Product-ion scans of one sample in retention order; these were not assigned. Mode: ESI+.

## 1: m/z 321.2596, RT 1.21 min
138.136; 68
139.060; 98
144.955; 61
147.947; 65
149.962; 73
156.853; 91
160.130; 58
162.929; 62
162.973; 999
163.972; 117
164.969; 162
165.973; 77
166.967; 52
180.984; 371
184.900; 61
200.015; 59
240.986; 586
241.064; 59
241.985; 163
242.116; 52
242.979; 233
243.058; 59
243.996; 74
259.000; 132
260.990; 74
261.962; 56
319.212; 59

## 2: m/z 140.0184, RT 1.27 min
67.925; 62
90.045; 58
97.993; 458
98.993; 100
99.989; 101
100.010; 93
101.002; 77
107.000; 999
107.993; 92
109.011; 100
110.005; 125
111.954; 65
114.983; 85
116.005; 974
117.003; 202
119.012; 66
120.015; 70
121.972; 77
125.011; 133
125.969; 60
127.003; 70
128.930; 71

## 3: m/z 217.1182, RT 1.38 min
90.987; 101
97.993; 104
107.002; 314
107.995; 65
108.084; 81
109.000; 76
116.004; 150
117.002; 130
122.967; 78
129.990; 60
134.957; 114
136.966; 60
137.000; 688
137.980; 65
137.996; 135
139.000; 125
140.962; 75
140.993; 140
146.006; 999
147.006; 203
148.004; 60
149.003; 60
157.013; 83
158.019; 72
159.010; 68
168.925; 73
176.005; 78
178.948; 114

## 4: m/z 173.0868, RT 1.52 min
90.020; 57
92.963; 64
97.995; 574
98.990; 61
106.908; 78
106.999; 713
115.980; 67
116.006; 999
117.008; 60
119.998; 169
125.011; 140
127.111; 70
133.030; 88
134.979; 57
137.002; 602
138.966; 70
140.049; 78
143.977; 76
144.979; 63
146.006; 853
150.950; 69
156.963; 81
157.070; 58
162.049; 81
163.029; 60
171.180; 57

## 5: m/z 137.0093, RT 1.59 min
84.985; 50
97.994; 440
98.097; 46
99.985; 58
106.978; 50
107.000; 800
107.997; 55
108.849; 39
108.996; 48
109.011; 47
110.996; 51
114.983; 48
115.982; 38
116.005; 999
117.002; 169
118.005; 181
120.979; 47
121.969; 30
122.135; 51
125.009; 109
126.039; 39
134.974; 53

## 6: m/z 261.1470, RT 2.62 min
101.940; 545
133.901; 454
137.063; 506
143.177; 623
155.113; 493
162.983; 558
164.978; 584
178.948; 584
181.032; 675
181.107; 571
183.101; 999
184.025; 532
184.103; 467
184.965; 675
189.948; 467
191.105; 558
198.969; 519
199.009; 506
202.030; 467
206.898; 480
210.971; 558
214.020; 623
217.986; 623
219.104; 480
221.159; 649
239.823; 493
240.946; 623
241.970; 532

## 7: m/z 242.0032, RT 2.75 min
79.871; 56
105.070; 62
116.005; 60
119.086; 56
125.062; 67
127.100; 56
140.047; 77
141.064; 61
142.134; 59
147.119; 71
162.974; 999
163.977; 68
164.970; 104
167.003; 76
167.104; 173
171.042; 56
176.009; 70
179.042; 62
180.984; 453
181.013; 62
181.115; 59
187.077; 58
194.953; 64
208.185; 60
223.105; 65
224.060; 64
225.122; 68
228.957; 77

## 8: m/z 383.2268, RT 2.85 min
94.067; 212
149.095; 299
157.104; 289
163.071; 223
201.097; 202
205.087; 191
209.114; 442
219.097; 198
223.091; 585
242.255; 188
243.079; 237
245.088; 261
266.981; 209
282.017; 198
299.140; 195
305.070; 212
305.170; 296
305.209; 237
307.208; 205
311.167; 205
327.157; 369
337.170; 432
346.120; 195
347.185; 191
363.170; 212
365.181; 219
367.186; 191
381.187; 999

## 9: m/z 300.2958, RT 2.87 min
94.071; 360
107.056; 414
110.104; 401
121.101; 381
126.096; 374
140.144; 979
143.089; 374
176.062; 435
199.115; 340
209.108; 353
209.154; 863
221.113; 571
223.090; 381
225.112; 421
235.040; 652
235.162; 455
248.110; 435
248.139; 367
255.095; 374
258.159; 360
259.151; 374
263.137; 347
263.732; 999
264.234; 340
275.208; 394
289.095; 421

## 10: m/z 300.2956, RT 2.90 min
47.954; 422
140.145; 999
162.970; 467
169.023; 346
172.121; 410
181.053; 346
183.116; 333
193.124; 346
213.098; 371
221.048; 551
221.083; 339
223.072; 506
225.106; 416
226.979; 378
235.107; 519
237.091; 365
240.987; 442
242.061; 384
257.066; 333
261.146; 371
263.732; 781
265.148; 365
267.108; 365
280.236; 474
281.137; 525
283.133; 416
283.209; 333
298.144; 403

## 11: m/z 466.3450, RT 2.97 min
135.082; 53
184.130; 41
189.129; 40
190.168; 42
213.163; 46
225.162; 57
227.145; 93
241.164; 61
251.122; 49
259.077; 53
319.238; 53
320.250; 47
337.253; 290
338.258; 69
339.264; 55
349.117; 44
365.139; 56
405.191; 40
412.286; 999
413.288; 250
414.290; 59
430.296; 464
431.298; 220
432.295; 50
448.304; 134
449.171; 46
449.316; 46
463.206; 59

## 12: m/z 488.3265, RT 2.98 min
123.927; 597
137.060; 558
145.110; 662
149.095; 623
165.021; 610
180.980; 558
207.070; 688
208.979; 623
233.122; 740
245.050; 584
247.089; 623
251.059; 558
278.104; 597
301.084; 792
307.161; 558
327.096; 623
337.138; 675
345.169; 636
381.240; 753
381.773; 662
397.151; 584
407.188; 701
411.198; 571
413.270; 571
427.181; 947
440.987; 636
470.290; 999
473.172; 623

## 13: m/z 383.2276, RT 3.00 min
109.068; 131
141.071; 255
147.085; 205
149.099; 198
163.074; 129
165.083; 133
195.111; 203
197.104; 131
223.093; 282
247.093; 131
251.123; 334
271.139; 143
280.072; 133
293.170; 133
305.133; 158
307.092; 148
311.116; 148
335.148; 242
337.167; 260
345.173; 126
347.178; 176
348.190; 171
353.175; 126
365.200; 131
380.180; 153
381.188; 546
381.223; 999
381.295; 126

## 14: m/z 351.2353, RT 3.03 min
111.048; 175
128.061; 161
133.107; 179
143.086; 304
145.108; 158
149.068; 340
157.099; 158
167.078; 186
183.145; 172
185.134; 186
190.089; 168
197.040; 175
205.123; 165
206.040; 161
213.139; 204
215.105; 168
216.150; 165
219.092; 168
223.137; 183
251.162; 168
269.193; 161
291.079; 175
309.162; 161
314.130; 236
319.226; 251
320.215; 168
349.153; 168
349.201; 999

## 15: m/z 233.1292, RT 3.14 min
53.050; 470
119.086; 495
133.027; 444
133.102; 692
151.006; 803
152.018; 478
155.108; 572
157.042; 452
159.066; 452
163.031; 461
168.018; 452
169.052; 564
171.029; 717
180.059; 478
181.120; 999
185.087; 504
186.171; 615
188.099; 564
190.057; 461
200.086; 999
203.092; 547
203.140; 470
204.100; 529
212.077; 478
217.125; 632
218.089; 504
231.106; 657
231.137; 888

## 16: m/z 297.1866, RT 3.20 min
99.046; 579
101.062; 602
109.032; 579
121.064; 568
131.089; 545
135.081; 545
135.117; 545
139.017; 545
149.137; 636
157.102; 590
159.059; 579
162.976; 556
165.091; 761
183.086; 568
196.089; 579
219.103; 636
219.137; 579
221.111; 943
229.134; 590
241.084; 556
241.203; 886
249.150; 704
260.208; 886
261.045; 590
265.140; 715
267.157; 579
277.217; 999
295.153; 806

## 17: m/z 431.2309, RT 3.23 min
98.982; 114
105.068; 81
107.085; 78
149.095; 78
159.121; 96
190.006; 79
195.101; 81
199.056; 83
203.055; 88
208.154; 79
217.980; 79
223.122; 81
227.121; 78
235.095; 86
235.130; 89
239.091; 107
247.108; 91
251.126; 999
254.114; 104
259.092; 79
271.202; 89
289.106; 78
302.159; 84
311.080; 78
321.172; 84
349.129; 78
368.679; 86
387.186; 81

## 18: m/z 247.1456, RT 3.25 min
123.014; 229
133.062; 220
137.004; 220
159.079; 242
165.127; 343
165.969; 216
166.975; 251
171.118; 229
173.094; 220
177.067; 224
185.136; 233
187.023; 224
191.085; 255
191.107; 246
192.096; 260
196.111; 211
197.132; 216
203.084; 211
203.816; 229
204.020; 207
204.108; 999
205.115; 378
207.156; 216
209.105; 216
215.105; 313
225.169; 264
229.121; 475
243.024; 224

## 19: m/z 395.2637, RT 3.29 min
93.975; 286
105.031; 345
133.066; 333
135.011; 292
136.077; 304
137.052; 310
151.071; 310
155.969; 304
168.098; 345
195.101; 847
197.132; 351
203.100; 497
207.096; 952
220.113; 286
221.111; 491
235.099; 275
241.067; 298
241.117; 281
258.124; 392
261.151; 327
267.120; 999
293.142; 368
295.070; 368
317.128; 316
327.201; 292
361.194; 286
362.208; 281
393.191; 409

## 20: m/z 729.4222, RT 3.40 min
137.022; 99
143.103; 104
159.039; 102
205.083; 171
207.098; 252
211.067; 106
229.082; 340
231.078; 132
239.062; 95
245.067; 109
245.109; 95
260.179; 95
277.109; 100
283.122; 99
311.107; 97
341.124; 145
365.192; 573
366.198; 130
371.146; 178
379.205; 150
385.171; 176
387.175; 999
388.176; 322
389.192; 546
391.205; 111
404.245; 102
414.277; 93
725.376; 97

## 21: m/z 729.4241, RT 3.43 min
157.029; 85
177.006; 82
205.081; 110
207.097; 143
211.063; 178
215.064; 85
217.080; 93
223.063; 134
229.081; 372
245.114; 180
253.080; 79
341.143; 109
341.178; 99
361.162; 99
365.154; 103
365.199; 340
366.186; 103
369.162; 171
387.175; 999
388.180; 188
389.192; 657
389.217; 161
390.200; 170
391.211; 165
392.217; 79
407.147; 81
433.223; 88
726.385; 113

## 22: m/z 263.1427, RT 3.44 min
47.070; 120
97.068; 136
105.069; 190
121.105; 115
123.086; 133
131.086; 118
133.102; 217
135.117; 129
149.063; 199
149.929; 108
151.109; 142
159.116; 115
164.066; 120
165.018; 108
175.105; 113
183.131; 120
187.124; 188
187.150; 111
197.053; 140
203.083; 115
203.139; 106
219.167; 115
223.065; 108
234.100; 140
239.986; 122
246.194; 118
261.144; 999
261.175; 213

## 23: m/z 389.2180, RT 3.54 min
150.063; 90
151.035; 217
158.071; 153
159.113; 96
169.103; 89
175.074; 93
180.088; 83
191.067; 999
192.072; 108
199.153; 108
205.081; 381
209.093; 105
217.089; 100
219.104; 83
229.083; 119
231.098; 380
232.105; 135
245.116; 141
246.115; 101
260.314; 89
265.156; 86
285.147; 389
302.117; 104
308.973; 87
325.139; 142
331.193; 98
343.151; 636
355.189; 94

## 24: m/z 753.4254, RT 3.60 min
172.045; 114
187.030; 144
191.065; 285
192.069; 101
199.072; 205
221.119; 126
231.100; 118
285.150; 139
343.154; 232
344.153; 144
359.219; 183
365.196; 190
387.204; 122
389.194; 999
390.193; 275
391.212; 147
391.249; 110
393.169; 155
397.201; 125
407.200; 106
410.222; 110
411.177; 283
412.197; 136
413.189; 110
417.186; 147
418.193; 117
419.201; 101
435.199; 110

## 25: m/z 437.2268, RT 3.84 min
139.036; 403
152.988; 470
165.056; 664
179.069; 776
191.107; 410
193.057; 395
195.067; 418
201.094; 880
207.104; 388
218.094; 425
221.114; 470
237.071; 850
244.145; 783
246.089; 410
248.975; 395
259.125; 582
266.123; 395
277.106; 887
291.120; 671
296.125; 522
298.685; 395
359.226; 693
363.216; 552
402.204; 545
403.207; 999
409.189; 403
435.196; 701
435.236; 828

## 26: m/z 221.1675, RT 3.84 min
93.070; 538
107.083; 365
119.062; 259
119.085; 431
121.102; 299
132.017; 269
133.077; 274
133.100; 421
135.081; 968
144.098; 289
145.107; 274
147.115; 492
148.049; 309
149.097; 365
153.131; 264
161.136; 999
172.069; 355
175.084; 264
179.141; 391
180.146; 264
180.917; 340
183.088; 279
187.150; 289
191.141; 441
197.082; 304
198.103; 274
199.098; 451
201.132; 375

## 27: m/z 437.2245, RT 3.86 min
155.108; 361
161.067; 259
165.052; 999
181.069; 268
207.098; 232
218.089; 232
227.168; 232
229.182; 232
231.069; 295
249.113; 241
262.058; 254
269.121; 232
269.157; 259
277.105; 513
278.108; 250
287.116; 232
291.124; 549
295.865; 232
307.094; 259
307.237; 245
356.225; 308
357.112; 241
361.197; 353
403.211; 910
405.219; 335
433.250; 326
434.223; 455
435.203; 353

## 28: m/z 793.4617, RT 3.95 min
135.080; 78
145.033; 76
173.096; 140
205.081; 75
223.132; 73
273.141; 83
279.087; 86
291.112; 76
319.086; 75
331.149; 121
347.249; 85
363.188; 81
373.215; 78
377.199; 146
379.205; 288
398.188; 91
402.239; 81
405.150; 88
406.236; 85
423.236; 73
424.223; 75
425.254; 80
435.196; 85
437.194; 999
437.389; 80
438.194; 409
439.201; 136
489.111; 76

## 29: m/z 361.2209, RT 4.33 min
133.066; 64
149.057; 104
149.096; 57
163.074; 66
179.068; 73
189.087; 66
208.105; 59
220.140; 395
221.115; 999
221.154; 55
222.119; 88
223.134; 62
234.125; 63
235.130; 68
261.144; 134
265.185; 63
274.152; 215
275.140; 74
276.170; 96
277.138; 165
299.170; 77
299.200; 54
317.171; 220
318.178; 82
323.148; 57
345.205; 62
346.207; 57
359.219; 202

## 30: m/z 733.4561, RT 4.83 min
173.100; 20
179.105; 14
193.083; 15
206.120; 14
209.115; 17
219.134; 41
220.141; 30
221.114; 210
222.120; 20
235.131; 54
236.132; 23
248.137; 17
259.173; 15
260.140; 14
261.147; 131
262.149; 22
275.163; 21
281.139; 14
289.174; 14
333.167; 16
345.203; 85
346.208; 23
361.199; 24
377.194; 19
378.977; 19
379.209; 999
380.214; 212
381.212; 52

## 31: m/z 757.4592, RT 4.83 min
105.070; 56
165.052; 161
199.072; 65
205.083; 381
221.113; 97
235.130; 161
245.114; 77
259.129; 109
261.145; 176
275.165; 84
276.135; 69
287.126; 47
317.133; 63
339.154; 44
341.211; 60
357.166; 79
369.203; 51
379.210; 726
379.253; 72
380.211; 117
399.165; 63
401.192; 107
401.227; 209
402.200; 63
402.229; 63
403.208; 999
404.216; 281
405.262; 44

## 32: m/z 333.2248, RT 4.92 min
109.126; 25
111.070; 27
123.072; 31
133.135; 25
134.147; 29
155.087; 26
165.124; 49
192.128; 25
202.117; 33
205.165; 82
207.145; 38
209.162; 42
211.112; 38
217.128; 36
227.228; 27
245.205; 43
246.215; 999
247.216; 244
255.155; 39
257.165; 31
258.178; 33
278.204; 42
287.222; 56
299.268; 25
305.292; 29
313.246; 53
315.254; 38
331.264; 87

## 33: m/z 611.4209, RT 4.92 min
155.068; 152
181.098; 149
199.105; 176
211.111; 420
212.117; 147
219.191; 117
229.126; 911
239.148; 227
243.143; 106
247.133; 311
257.163; 239
275.177; 285
294.146; 117
305.216; 139
307.225; 999
309.234; 107
323.224; 104
325.241; 827
326.246; 190
343.256; 387
345.223; 110
383.262; 225
384.276; 106
411.302; 203
425.241; 113
479.378; 213
562.223; 106
575.500; 127

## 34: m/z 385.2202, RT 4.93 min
101.902; 34
106.007; 32
124.079; 31
131.117; 35
149.127; 71
207.259; 31
222.964; 33
229.127; 79
230.186; 33
233.870; 34
235.184; 87
235.263; 32
251.714; 31
257.163; 48
259.157; 31
277.221; 37
277.267; 34
291.255; 68
301.216; 60
307.255; 97
309.272; 999
310.275; 333
317.209; 34
325.284; 44
339.232; 54
350.318; 34
366.389; 40
383.296; 47

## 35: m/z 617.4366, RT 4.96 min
104.031; 34
145.091; 61
149.162; 36
155.181; 40
173.130; 42
187.153; 40
205.211; 31
207.189; 59
211.161; 35
245.264; 36
246.269; 226
247.276; 32
257.221; 37
279.249; 86
287.292; 53
291.219; 39
297.275; 34
304.325; 33
307.293; 40
309.341; 374
310.350; 53
313.315; 40
315.332; 80
331.334; 349
332.339; 113
333.353; 999
334.357; 226
349.322; 52

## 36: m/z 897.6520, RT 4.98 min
181.135; 82
195.163; 85
199.151; 87
211.159; 862
212.164; 115
213.175; 58
225.181; 80
229.178; 792
230.183; 58
247.196; 246
307.296; 692
308.297; 108
325.315; 700
326.316; 100
331.330; 128
343.332; 283
344.336; 101
383.347; 170
384.347; 61
479.483; 315
480.485; 101
481.472; 58
575.618; 61
611.656; 999
612.660; 349
613.666; 131
614.657; 103
617.673; 63

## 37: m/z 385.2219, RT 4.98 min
149.159; 165
166.168; 53
177.003; 38
177.212; 33
191.194; 32
203.225; 32
205.171; 49
207.189; 65
212.154; 32
221.213; 48
223.231; 33
245.227; 100
260.266; 35
283.226; 33
291.319; 54
307.300; 85
309.343; 999
310.347; 171
311.350; 34
313.276; 37
323.347; 51
325.313; 36
325.362; 39
326.378; 32
339.305; 141
367.353; 56
382.437; 36
383.390; 66

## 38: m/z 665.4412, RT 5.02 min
159.149; 74
172.153; 74
187.156; 80
201.116; 81
217.181; 94
227.199; 188
228.210; 95
229.180; 137
261.271; 141
263.281; 79
267.247; 102
286.270; 81
295.234; 111
307.308; 76
309.278; 78
331.307; 93
333.343; 75
337.325; 125
349.320; 93
350.353; 74
355.343; 999
356.348; 272
357.356; 95
359.404; 74
377.395; 151
378.303; 74
379.378; 441
383.389; 81

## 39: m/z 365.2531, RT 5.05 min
147.146; 165
160.193; 202
175.116; 202
179.232; 151
182.140; 165
191.184; 165
195.188; 503
203.190; 137
211.158; 185
212.163; 132
219.235; 139
221.214; 999
222.219; 246
222.252; 225
229.177; 134
235.237; 220
236.244; 633
275.320; 403
277.265; 535
278.271; 134
293.312; 134
317.315; 223
341.292; 162
343.329; 355
347.371; 209
348.383; 220
349.318; 174
363.377; 950

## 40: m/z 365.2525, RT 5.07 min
109.076; 105
123.108; 98
175.113; 117
179.184; 75
191.195; 99
195.185; 246
207.189; 137
211.155; 116
221.214; 999
222.217; 132
229.179; 214
236.243; 419
248.277; 99
251.237; 129
276.295; 150
277.261; 415
291.282; 107
305.307; 91
307.293; 103
308.301; 82
313.366; 77
330.362; 90
333.353; 126
343.336; 90
345.362; 129
347.375; 150
348.392; 107
363.379; 471

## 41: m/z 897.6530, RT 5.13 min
173.209; 107
197.137; 119
211.159; 531
215.152; 159
227.162; 112
229.178; 635
230.179; 210
241.180; 141
247.195; 614
275.323; 101
293.341; 187
307.295; 989
308.300; 227
313.322; 109
325.311; 999
326.315; 107
343.333; 389
361.338; 101
383.344; 255
461.461; 127
479.482; 582
480.484; 180
510.887; 104
576.613; 160
611.653; 935
612.655; 283
613.664; 172
896.023; 144

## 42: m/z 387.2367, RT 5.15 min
109.049; 52
119.076; 59
119.112; 55
149.129; 55
151.069; 55
203.148; 95
205.131; 259
206.136; 83
206.921; 54
207.146; 368
208.150; 53
211.114; 102
219.138; 51
223.149; 59
225.204; 55
229.212; 61
259.188; 53
260.191; 118
261.195; 73
271.236; 85
287.179; 69
291.252; 66
301.209; 74
309.272; 999
310.279; 156
371.297; 57
385.283; 62
385.325; 52

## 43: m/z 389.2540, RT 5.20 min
101.000; 109
135.087; 122
145.068; 111
145.110; 129
149.093; 144
158.064; 116
179.101; 129
205.086; 157
206.094; 120
207.098; 281
225.077; 120
229.118; 111
260.139; 598
262.142; 124
267.094; 120
301.144; 196
309.203; 999
310.213; 155
311.210; 129
314.123; 113
315.154; 118
317.100; 126
365.137; 135
367.177; 144
368.179; 146
371.132; 170
372.223; 124
387.210; 140

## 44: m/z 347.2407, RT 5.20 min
97.063; 553
107.087; 648
109.021; 531
119.085; 617
121.068; 531
129.072; 584
149.098; 584
161.134; 542
169.072; 701
183.119; 595
185.052; 563
191.143; 776
211.107; 701
219.136; 553
223.146; 680
233.082; 563
251.096; 999
254.104; 617
259.061; 553
269.100; 670
300.197; 553
301.117; 680
303.236; 840
307.113; 617
313.215; 584
331.177; 670
345.173; 670
345.204; 584

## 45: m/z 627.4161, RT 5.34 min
116.061; 22
137.102; 26
151.038; 102
152.040; 30
165.048; 26
189.085; 20
201.040; 28
221.151; 33
235.146; 22
246.160; 37
259.125; 24
275.161; 71
277.175; 44
307.185; 87
310.202; 22
315.193; 27
319.223; 89
324.201; 25
325.199; 999
326.201; 189
326.741; 23
327.199; 46
328.204; 44
341.206; 28
341.272; 25
381.227; 21
458.240; 25
551.308; 22

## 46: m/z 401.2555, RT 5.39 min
110.037; 132
119.086; 113
121.026; 120
151.034; 132
165.052; 111
179.072; 119
191.076; 135
193.118; 128
203.105; 136
205.084; 543
206.084; 144
211.067; 122
219.096; 277
237.070; 164
241.159; 157
245.116; 257
283.204; 147
285.141; 117
317.136; 179
323.198; 266
325.203; 999
326.215; 166
341.208; 289
357.162; 189
357.254; 123
369.204; 379
373.167; 154
384.224; 167

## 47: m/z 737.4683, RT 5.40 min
151.073; 26
205.089; 34
219.135; 32
220.139; 38
221.115; 294
223.122; 27
229.079; 23
234.118; 22
235.133; 47
237.131; 28
247.131; 24
248.135; 21
347.217; 69
348.220; 24
349.218; 21
357.198; 37
363.216; 33
373.155; 25
377.228; 26
378.709; 20
379.210; 79
380.216; 27
381.225; 999
382.228; 329
383.230; 40
401.228; 30
402.234; 26
403.211; 23

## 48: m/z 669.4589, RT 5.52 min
140.051; 163
147.085; 166
173.083; 163
191.063; 248
195.103; 193
200.111; 163
205.033; 160
231.098; 555
244.138; 215
247.164; 176
272.137; 186
279.234; 160
299.207; 245
303.184; 170
333.204; 989
334.206; 166
339.192; 297
347.216; 352
349.166; 173
353.189; 166
357.204; 999
358.203; 212
361.204; 166
368.300; 173
374.175; 242
380.185; 297
381.224; 398
411.694; 196

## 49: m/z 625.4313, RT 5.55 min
119.082; 307
179.968; 283
181.123; 319
183.110; 331
191.074; 475
220.068; 301
221.093; 283
222.977; 277
231.098; 831
234.153; 289
235.065; 295
239.099; 277
242.285; 361
263.138; 277
265.164; 337
277.176; 415
284.123; 307
292.146; 307
295.186; 854
324.180; 289
324.223; 295
325.105; 361
331.223; 301
341.200; 325
352.147; 277
355.180; 373
357.203; 999
593.310; 355

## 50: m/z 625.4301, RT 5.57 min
121.101; 222
149.134; 236
151.011; 217
182.024; 285
186.076; 227
191.066; 241
195.112; 222
198.047; 236
205.121; 236
221.109; 290
235.070; 222
242.285; 362
243.293; 270
249.186; 212
262.145; 236
266.149; 212
277.143; 309
295.190; 999
299.196; 217
313.097; 251
315.203; 227
341.208; 357
347.172; 227
355.190; 217
357.204; 222
357.342; 309
373.171; 270
586.331; 222

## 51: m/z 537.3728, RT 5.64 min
151.074; 780
170.119; 999
171.078; 749
185.081; 812
186.092; 718
201.091; 702
225.130; 702
227.174; 718
232.104; 765
251.090; 796
273.174; 796
277.102; 765
319.143; 702
325.169; 687
339.223; 702
349.165; 687
373.177; 687
395.676; 999
455.806; 968
457.321; 687
471.125; 859
471.216; 702
479.324; 734
495.128; 843
515.287; 780
515.540; 827
528.992; 687
535.264; 983

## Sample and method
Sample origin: Cyanobacteria
Instrument: maXis
Preparation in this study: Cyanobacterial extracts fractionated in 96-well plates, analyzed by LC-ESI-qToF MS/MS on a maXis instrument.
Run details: method: LC-ESI-qToF MS/MS, maXis
Data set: Cyanobacteria
